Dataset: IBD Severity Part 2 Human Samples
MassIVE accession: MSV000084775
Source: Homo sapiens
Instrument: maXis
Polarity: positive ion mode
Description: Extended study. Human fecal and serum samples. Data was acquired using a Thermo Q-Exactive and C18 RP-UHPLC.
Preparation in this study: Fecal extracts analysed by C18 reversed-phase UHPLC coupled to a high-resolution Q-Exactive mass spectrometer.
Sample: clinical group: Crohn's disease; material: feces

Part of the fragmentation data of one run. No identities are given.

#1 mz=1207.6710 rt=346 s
615.3148 : 100
616.3160 : 45
617.3325 : 22
619.3489 : 5
618.3386 : 4
620.3489 : 3
149.0997 : 2

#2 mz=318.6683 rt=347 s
180.1026 : 100
204.0360 : 18
240.0551 : 17
124.0772 : 14
242.0707 : 12
222.0428 : 10
206.0489 : 9
181.1079 : 9
224.0618 : 8
166.0869 : 6

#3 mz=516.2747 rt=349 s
465.2521 : 100
447.2430 : 40
429.2316 : 28
448.2530 : 16
466.2570 : 15
430.2361 : 12
514.3530 : 8
161.1337 : 8
467.2739 : 6
391.2886 : 6

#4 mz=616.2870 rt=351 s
395.2239 : 100
413.2408 : 79
540.0059 : 62
493.1958 : 48
511.2006 : 46
558.0229 : 28
195.9597 : 28
414.2484 : 26
154.9352 : 26
494.1941 : 25

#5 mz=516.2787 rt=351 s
431.2478 : 100
413.2375 : 61
449.2592 : 40
432.2534 : 29
395.2275 : 18
414.2412 : 13
465.2598 : 9
450.2614 : 9
396.2313 : 9
514.3546 : 6

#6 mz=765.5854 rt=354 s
357.2791 : 100
355.2643 : 35
373.2758 : 32
358.2827 : 28
391.2856 : 15
374.2798 : 15
356.2690 : 12
375.2889 : 9
337.2490 : 7
392.2901 : 6

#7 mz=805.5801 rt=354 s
415.2823 : 100
416.2867 : 26
413.2689 : 11
414.2721 : 4
417.2880 : 3
357.2820 : 3
373.2711 : 1
397.2638 : 1

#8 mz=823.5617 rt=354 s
821.5239 : 100
447.2417 : 64
805.5274 : 33
431.2450 : 32
429.2342 : 29
465.2571 : 18
437.2604 : 17
449.2602 : 17
432.2538 : 16
806.5316 : 13

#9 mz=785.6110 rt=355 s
357.2791 : 100
358.2836 : 25
373.2734 : 17
355.2654 : 13
339.2700 : 11
375.2898 : 9
356.2653 : 7
340.2732 : 5
374.2773 : 5
391.2846 : 4

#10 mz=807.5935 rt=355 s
415.2827 : 100
416.2855 : 33
413.2664 : 13
414.2684 : 4
417.2947 : 3
357.2865 : 2
375.2853 : 1
399.3275 : 1

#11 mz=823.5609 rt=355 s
821.5262 : 100
465.2545 : 50
447.2435 : 43
805.5248 : 40
431.2491 : 24
467.2674 : 20
806.5351 : 18
449.2571 : 17
437.2647 : 15
429.2356 : 14

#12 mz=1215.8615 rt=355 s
823.5375 : 100
824.5457 : 47
821.5212 : 23
825.5411 : 18
822.5249 : 14
827.5397 : 14
437.2629 : 8
826.5538 : 5
415.2744 : 4
828.5403 : 4

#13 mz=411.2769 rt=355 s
357.2819 : 100
355.2622 : 29
147.1190 : 23
356.2736 : 19
358.2827 : 16
359.2927 : 15
338.2611 : 14
223.1674 : 14
161.1319 : 14
337.2537 : 12

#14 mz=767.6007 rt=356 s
357.2793 : 100
358.2816 : 46
373.2737 : 32
355.2634 : 30
337.2534 : 13
391.2855 : 12
356.2643 : 10
375.2898 : 8
339.2668 : 8
338.2595 : 6

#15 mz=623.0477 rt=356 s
540.0062 : 100
477.9914 : 32
558.0172 : 25
475.9951 : 20
393.9698 : 16
455.9884 : 15
541.0127 : 12
413.9789 : 12
415.9688 : 11
331.9533 : 7

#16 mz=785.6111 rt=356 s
357.2796 : 100
373.2765 : 29
358.2824 : 28
355.2621 : 21
391.2857 : 16
375.2877 : 15
339.2740 : 8
392.2903 : 7
309.2585 : 6
374.2773 : 6

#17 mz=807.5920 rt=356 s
415.2821 : 100
413.2670 : 77
414.2702 : 25
416.2865 : 25
417.2934 : 5
431.2703 : 3
357.2684 : 2
411.2697 : 2
589.7205 : 1
480.2339 : 1

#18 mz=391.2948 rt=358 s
145.1017 : 100
309.2580 : 95
199.1497 : 45
355.2632 : 40
149.1333 : 35
215.1796 : 34
147.1178 : 33
213.1650 : 32
201.1655 : 30
159.1185 : 28

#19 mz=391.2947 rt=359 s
145.1015 : 100
309.2582 : 86
199.1492 : 37
149.1329 : 35
159.1186 : 30
213.1641 : 29
355.2639 : 28
215.1797 : 26
133.1020 : 25
147.1174 : 25

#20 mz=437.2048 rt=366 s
383.3295 : 100
95.0859 : 76
187.1504 : 73
81.0717 : 52
145.0997 : 47
380.3328 : 47
97.0654 : 47
255.2130 : 45
176.1523 : 43
201.1650 : 43

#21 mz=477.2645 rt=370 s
449.2582 : 100
431.2469 : 64
450.2591 : 30
413.2375 : 27
432.2501 : 23
395.2277 : 14
467.2687 : 12
433.2558 : 7
414.2378 : 5
468.2727 : 5

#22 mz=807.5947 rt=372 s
415.2822 : 100
416.2871 : 29
433.2920 : 22
357.2800 : 10
434.2947 : 7
417.2888 : 3
358.2799 : 2
449.2560 : 2
805.5286 : 1

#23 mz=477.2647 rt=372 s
449.2583 : 100
431.2483 : 76
413.2376 : 30
450.2595 : 29
432.2515 : 18
467.2681 : 18
395.2249 : 17
414.2387 : 8
433.2531 : 6
451.2647 : 5

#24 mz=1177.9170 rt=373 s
357.2798 : 100
375.2899 : 35
358.2822 : 20
785.5878 : 16
376.2931 : 13
393.3004 : 9
786.5965 : 7
749.5703 : 5
787.5934 : 4
394.3035 : 3

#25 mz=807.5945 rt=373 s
415.2828 : 100
416.2861 : 30
433.2931 : 23
357.2786 : 11
434.2975 : 6
449.2563 : 5
358.2829 : 4
417.2910 : 3
805.5273 : 2

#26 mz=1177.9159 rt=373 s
357.2800 : 100
375.2893 : 31
358.2854 : 25
785.5891 : 13
376.2932 : 8
393.2999 : 7
786.5896 : 7
750.5775 : 5
359.2861 : 3
377.2951 : 3

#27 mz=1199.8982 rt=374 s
415.2820 : 100
807.5715 : 26
416.2874 : 23
433.2928 : 21
808.5808 : 18
434.2972 : 7
357.2808 : 6
417.2978 : 4
809.5870 : 3

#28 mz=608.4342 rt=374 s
357.2801 : 100
449.2587 : 36
358.2821 : 34
431.2435 : 8
450.2648 : 8
415.2822 : 8
201.1658 : 5
561.2192 : 5
579.2133 : 4
195.1368 : 4

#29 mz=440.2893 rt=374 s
299.2582 : 100
268.2634 : 23
411.2107 : 17
81.0717 : 14
163.1454 : 11
93.0695 : 10
133.1021 : 9
135.1166 : 9
300.2584 : 9
437.2575 : 8

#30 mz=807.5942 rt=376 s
415.2824 : 100
416.2858 : 27
433.2925 : 15
357.2802 : 10
608.4193 : 6
434.2954 : 5
608.9232 : 4
417.2892 : 4
358.2820 : 2
609.4229 : 2

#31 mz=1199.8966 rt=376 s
807.5751 : 100
415.2827 : 82
808.5775 : 54
416.2866 : 22
809.5820 : 15
433.2941 : 12
417.2905 : 4
434.2964 : 3
810.5836 : 3
608.4230 : 3

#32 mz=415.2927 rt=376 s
413.2373 : 100
357.2772 : 92
395.2292 : 48
358.2816 : 34
147.1174 : 30
109.1024 : 22
119.0860 : 21
107.0870 : 19
215.1801 : 19
121.1030 : 19

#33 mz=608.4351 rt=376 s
357.2799 : 100
358.2832 : 28
412.2740 : 10
449.2595 : 10
403.2690 : 7
339.2679 : 6
431.2484 : 5
421.2768 : 5
412.7743 : 5
467.2695 : 5

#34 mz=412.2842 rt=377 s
357.2796 : 100
358.2826 : 19
395.2259 : 8
359.2875 : 6
215.1810 : 5
175.1484 : 5
247.1720 : 5
243.2094 : 5
261.1843 : 5
109.1028 : 5

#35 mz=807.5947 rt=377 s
415.2828 : 100
416.2864 : 28
433.2931 : 15
357.2799 : 10
608.9198 : 5
417.2887 : 5
608.4186 : 5
434.2989 : 4
358.2827 : 3
609.4217 : 2

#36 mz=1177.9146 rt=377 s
785.5927 : 100
357.2800 : 68
786.5960 : 55
375.2905 : 36
358.2834 : 19
787.5987 : 16
767.5825 : 11
376.2933 : 9
393.3002 : 7
768.5843 : 5

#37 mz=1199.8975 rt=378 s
807.5737 : 100
415.2826 : 64
808.5766 : 49
416.2861 : 16
809.5793 : 14
433.2930 : 10
417.2887 : 3
810.5829 : 3
608.4182 : 3
434.2964 : 2

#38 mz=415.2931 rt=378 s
357.2787 : 100
413.2379 : 81
395.2276 : 39
358.2827 : 33
396.2291 : 33
135.1171 : 31
133.1003 : 26
121.1028 : 23
161.1319 : 21
147.1170 : 18

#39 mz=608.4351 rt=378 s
357.2794 : 100
358.2820 : 25
412.2756 : 8
421.2790 : 7
449.2597 : 7
403.2683 : 7
339.2705 : 6
467.2675 : 5
599.4159 : 5
412.7770 : 5

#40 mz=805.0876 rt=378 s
415.2828 : 100
608.4207 : 23
416.2861 : 21
608.9207 : 17
433.2928 : 16
609.4230 : 8
357.2795 : 3
609.9234 : 3
434.2966 : 3
417.2906 : 2

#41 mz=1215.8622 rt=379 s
823.5391 : 100
824.5410 : 53
825.5492 : 17
829.5535 : 8
826.5375 : 2
824.0363 : 2
357.2776 : 2
821.5253 : 1
830.5677 : 1
431.2498 : 1

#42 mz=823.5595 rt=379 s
627.8934 : 100
627.3912 : 89
628.4000 : 75
821.5142 : 57
431.2530 : 52
357.2755 : 45
628.8913 : 31
467.2688 : 23
631.9031 : 22
437.2646 : 22

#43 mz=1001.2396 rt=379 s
608.4196 : 100
608.9208 : 77
609.4213 : 27
609.9252 : 17
805.0685 : 15
804.5690 : 9
607.9119 : 6
610.4225 : 5
806.0650 : 4
357.2799 : 4

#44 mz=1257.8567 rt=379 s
473.2406 : 100
865.5359 : 46
475.2427 : 38
866.5362 : 23
867.5316 : 23
474.2443 : 9
415.2903 : 8
476.2408 : 8
829.5497 : 8
843.0184 : 6

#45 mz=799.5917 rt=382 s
355.2630 : 100
356.2648 : 29
413.2642 : 13
373.2718 : 11
727.5294 : 11
709.5248 : 9
728.5422 : 9
337.2500 : 9
354.2538 : 7
745.5285 : 6

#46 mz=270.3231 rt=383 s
186.2216 : 100
102.1278 : 13
184.2045 : 12
187.2248 : 10
84.9602 : 8
114.9202 : 5
132.9290 : 5
247.1233 : 4

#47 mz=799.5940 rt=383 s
355.2666 : 100
373.2758 : 19
356.2656 : 14
413.2653 : 10
745.5329 : 8
727.5115 : 5
273.1895 : 4
339.2512 : 4
245.1540 : 4
709.5128 : 4

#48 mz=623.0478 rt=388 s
540.0059 : 100
477.9910 : 39
558.0157 : 29
475.9931 : 22
393.9699 : 19
541.0082 : 15
455.9899 : 15
415.9749 : 14
413.9778 : 11
351.9599 : 9

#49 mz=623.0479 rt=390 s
540.0066 : 100
477.9924 : 30
558.0143 : 28
475.9944 : 21
393.9695 : 20
455.9889 : 19
413.9779 : 15
415.9739 : 13
541.0095 : 11
331.9567 : 9

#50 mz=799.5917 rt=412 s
355.2647 : 100
356.2668 : 24
373.2745 : 16
337.2492 : 10
247.1733 : 7
374.2741 : 5
245.1550 : 5
357.2766 : 4
599.1393 : 3
323.2549 : 3

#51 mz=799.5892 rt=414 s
355.2639 : 100
356.2695 : 22
373.2682 : 10
337.2590 : 8
356.2370 : 7
727.5112 : 7
527.4539 : 6
745.5456 : 6
622.0255 : 6
527.2495 : 5

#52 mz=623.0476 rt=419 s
540.0066 : 100
558.0161 : 38
477.9901 : 32
455.9888 : 18
475.9927 : 18
393.9726 : 16
541.0078 : 14
413.9740 : 12
415.9756 : 11
331.9527 : 10

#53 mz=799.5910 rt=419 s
355.2645 : 100
356.2690 : 24
373.2758 : 17
727.5321 : 8
337.2513 : 6
728.5322 : 5
357.2683 : 5
374.2802 : 4
746.5300 : 4
745.5480 : 4

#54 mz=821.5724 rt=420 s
355.2666 : 100
356.2714 : 69
784.2003 : 56

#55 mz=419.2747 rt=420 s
355.2624 : 100
356.2677 : 34
411.2239 : 25
211.1147 : 9
412.2141 : 8
394.2112 : 8
145.1014 : 7
337.2523 : 7
147.1163 : 6
216.9239 : 6

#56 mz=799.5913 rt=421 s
355.2639 : 100
356.2672 : 30
373.2746 : 14
727.5245 : 5
374.2774 : 5
337.2550 : 5
745.5397 : 4
357.2695 : 4
728.5429 : 3
319.2421 : 3

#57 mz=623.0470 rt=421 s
540.0065 : 100
477.9873 : 36
558.0172 : 25
475.9922 : 23
393.9699 : 15
415.9703 : 14
413.9775 : 11
455.9907 : 11
541.0133 : 9
331.9514 : 6

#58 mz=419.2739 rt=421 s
355.2639 : 100
356.2682 : 26
411.2245 : 14
159.1176 : 10
351.2503 : 8
410.2535 : 6
121.1027 : 5
213.1671 : 5
195.1344 : 4
217.1236 : 4

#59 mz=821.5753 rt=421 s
355.2617 : 100
80.9490 : 83

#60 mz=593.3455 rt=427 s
301.1550 : 100
180.1026 : 23
302.1581 : 15
591.4106 : 9
181.1072 : 6
454.8630 : 3
228.9740 : 3

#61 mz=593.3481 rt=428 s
301.1556 : 100
180.1027 : 38
302.1590 : 27
303.1602 : 5
181.1100 : 4
305.1941 : 3
299.1370 : 2
273.1565 : 2
300.1434 : 2
289.1554 : 1

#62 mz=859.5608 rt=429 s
774.9207 : 100
612.2462 : 92
430.8516 : 89
732.9335 : 83
410.9876 : 79

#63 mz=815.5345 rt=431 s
341.1600 : 100

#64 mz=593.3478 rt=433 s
301.1554 : 100
180.1031 : 44
302.1594 : 20
303.1709 : 6
181.1063 : 6
466.2335 : 4
299.1405 : 2
467.2370 : 1
305.1909 : 1

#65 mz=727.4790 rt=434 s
135.0870 : 100
585.1038 : 98
584.6969 : 94

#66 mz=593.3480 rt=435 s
301.1554 : 100
180.1027 : 41
302.1594 : 21
303.1703 : 7
466.2369 : 5
181.1067 : 5
273.1626 : 2
299.1411 : 2
124.0776 : 1
305.1831 : 1

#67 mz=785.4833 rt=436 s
356.2644 : 100
781.5221 : 86
530.2975 : 84
450.8508 : 81

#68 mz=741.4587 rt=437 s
334.7101 : 100
522.7939 : 100

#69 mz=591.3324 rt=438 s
301.1551 : 100
180.1028 : 38
302.1582 : 22
303.1702 : 15
466.2338 : 11
304.1735 : 5
181.1045 : 4
299.1416 : 3
124.0779 : 3
467.2364 : 2

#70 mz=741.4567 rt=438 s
232.7381 : 100
692.1431 : 100
503.9880 : 97
267.1203 : 95

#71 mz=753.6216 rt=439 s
359.2951 : 100
360.2979 : 28
341.2847 : 18
323.2747 : 11
149.1340 : 7
195.1390 : 7
135.1176 : 7
249.1857 : 6
263.2010 : 6
342.2888 : 6

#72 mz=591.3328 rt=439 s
301.1553 : 100
180.1022 : 34
303.1694 : 22
302.1593 : 17
466.2328 : 6
304.1739 : 6
181.1037 : 4
467.2365 : 3
124.0766 : 2
299.1377 : 2

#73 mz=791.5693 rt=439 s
451.2737 : 100
433.2627 : 46
415.2533 : 27
452.2770 : 27
434.2661 : 12
359.2953 : 9
416.2580 : 5
453.2773 : 5
435.2653 : 4
621.9186 : 3

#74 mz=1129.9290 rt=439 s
359.2958 : 100
360.2989 : 25
753.6028 : 10
341.2838 : 8
754.6046 : 5
735.5934 : 5
361.3030 : 3
736.5922 : 2
699.5700 : 2
717.5789 : 2

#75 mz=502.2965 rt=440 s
451.2736 : 100
433.2628 : 67
415.2528 : 55
452.2774 : 26
397.2410 : 23
434.2666 : 20
416.2548 : 13
453.2812 : 6
398.2426 : 4
435.2634 : 2

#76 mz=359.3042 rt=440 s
135.1177 : 100
121.1024 : 80
107.0863 : 74
109.1027 : 71
95.0866 : 67
93.0705 : 63
149.1333 : 53
81.0710 : 43
163.1489 : 38
133.1016 : 30

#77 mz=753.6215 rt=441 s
359.2952 : 100
360.2985 : 26
341.2846 : 15
323.2739 : 9
149.1331 : 8
263.2015 : 7
195.1390 : 6
177.1633 : 6
209.1543 : 5
163.1490 : 5

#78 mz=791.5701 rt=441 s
451.2742 : 100
433.2630 : 38
415.2530 : 24
452.2790 : 24
434.2694 : 9
416.2575 : 7
359.2945 : 4
397.2461 : 4
453.2888 : 4
435.2722 : 3

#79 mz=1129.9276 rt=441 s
359.2952 : 100
360.2984 : 24
753.6063 : 10
735.5921 : 7
341.2870 : 7
754.6050 : 5
736.5929 : 4
361.3033 : 4
699.5667 : 2
323.2765 : 2

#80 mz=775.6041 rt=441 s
399.2882 : 100
400.2892 : 28
359.2929 : 19
755.5269 : 7
415.2523 : 6
401.2930 : 5
756.5338 : 5
357.2749 : 4
773.5379 : 4
397.2439 : 3

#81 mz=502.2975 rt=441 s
451.2734 : 100
433.2633 : 80
415.2519 : 54
452.2767 : 33
397.2410 : 28
434.2656 : 17
416.2551 : 16
398.2440 : 6
453.2774 : 5
469.2809 : 3

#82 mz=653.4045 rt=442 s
595.3819 : 100
163.1453 : 29
451.2762 : 24
109.1019 : 24
635.2962 : 24
528.2227 : 20
353.1597 : 19
650.4436 : 19

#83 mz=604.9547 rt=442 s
359.2967 : 100
357.2761 : 28
360.2984 : 25
433.2578 : 18
563.2144 : 11
341.2866 : 11
451.2809 : 11
415.2406 : 10
149.1329 : 10
95.0869 : 9

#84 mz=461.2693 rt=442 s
451.2713 : 100
433.2613 : 92
415.2524 : 63
397.2423 : 45
452.2770 : 28
434.2747 : 25
416.2541 : 20
398.2479 : 15
165.0914 : 9
417.2520 : 6

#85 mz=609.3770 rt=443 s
313.1514 : 100
202.0854 : 62
325.1552 : 41
551.3519 : 34
606.4189 : 22
203.0769 : 19
607.4385 : 17
605.4291 : 16
552.3555 : 15
301.1498 : 12

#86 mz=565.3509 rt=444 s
562.4048 : 100
563.2173 : 40
479.2372 : 36
499.2496 : 36

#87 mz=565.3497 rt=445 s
562.4102 : 100
507.3255 : 43
484.9599 : 34
291.1753 : 33
508.3302 : 33
437.3830 : 32

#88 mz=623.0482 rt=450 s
540.0073 : 100
477.9900 : 37
558.0192 : 37
393.9714 : 19
475.9915 : 17
415.9731 : 16
455.9870 : 15
331.9565 : 10
351.9617 : 10
541.0108 : 10

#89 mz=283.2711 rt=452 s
93.0705 : 100
79.0551 : 87
81.0707 : 79
69.0708 : 76
95.0861 : 72
107.0868 : 69
83.0866 : 48
97.1012 : 47
121.1020 : 36
97.0661 : 33

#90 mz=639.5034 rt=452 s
357.2322 : 100
339.2204 : 67
375.2418 : 37
358.2360 : 21
340.2261 : 15
376.2448 : 15
321.2106 : 11
359.2420 : 4
341.2222 : 3
345.2410 : 3

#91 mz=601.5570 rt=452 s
265.2540 : 100
283.2643 : 89
247.2427 : 79
266.2570 : 27
167.1457 : 27
135.1180 : 24
163.1481 : 20
284.2679 : 19
153.1311 : 19
125.0964 : 18

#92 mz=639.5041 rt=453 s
357.2330 : 100
339.2216 : 81
375.2434 : 55
358.2341 : 17
321.2104 : 15
340.2239 : 12
376.2459 : 10
359.2381 : 6
341.2259 : 3
355.2097 : 2

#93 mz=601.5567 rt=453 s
265.2542 : 100
283.2632 : 85
247.2432 : 74
248.2471 : 22
153.1280 : 21
163.1490 : 21
213.1858 : 19
135.1183 : 17
149.1319 : 17
181.1586 : 17

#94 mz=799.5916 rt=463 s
355.2629 : 100
356.2687 : 21
373.2801 : 15
728.5281 : 11
745.5355 : 11
727.5294 : 9
710.5203 : 7
247.1726 : 5
280.3343 : 5
709.5135 : 5

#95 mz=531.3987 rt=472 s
360.8721 : 100
469.3072 : 97

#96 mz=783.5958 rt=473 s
357.2786 : 100
355.2642 : 92
373.2748 : 31
356.2660 : 27
358.2823 : 26
729.5409 : 11
339.2684 : 8
730.5433 : 8
711.5345 : 7
337.2530 : 7

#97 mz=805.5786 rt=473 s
754.8804 : 100

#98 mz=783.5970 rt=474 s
357.2801 : 100
355.2639 : 79
373.2771 : 28
358.2847 : 25
356.2674 : 18
729.5461 : 10
711.5388 : 9
339.2670 : 8
730.5460 : 7
374.2829 : 7

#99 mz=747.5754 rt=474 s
357.2784 : 100
355.2645 : 58
358.2842 : 22
356.2696 : 13
275.1995 : 10
359.2840 : 9
339.2696 : 7
135.1191 : 7
161.1329 : 7
245.1520 : 7

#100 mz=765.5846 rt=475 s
355.2650 : 100
357.2789 : 95
358.2788 : 36
373.2734 : 30
374.2797 : 20
356.2708 : 16
337.2551 : 10
247.1708 : 10
195.1382 : 9
713.5400 : 7
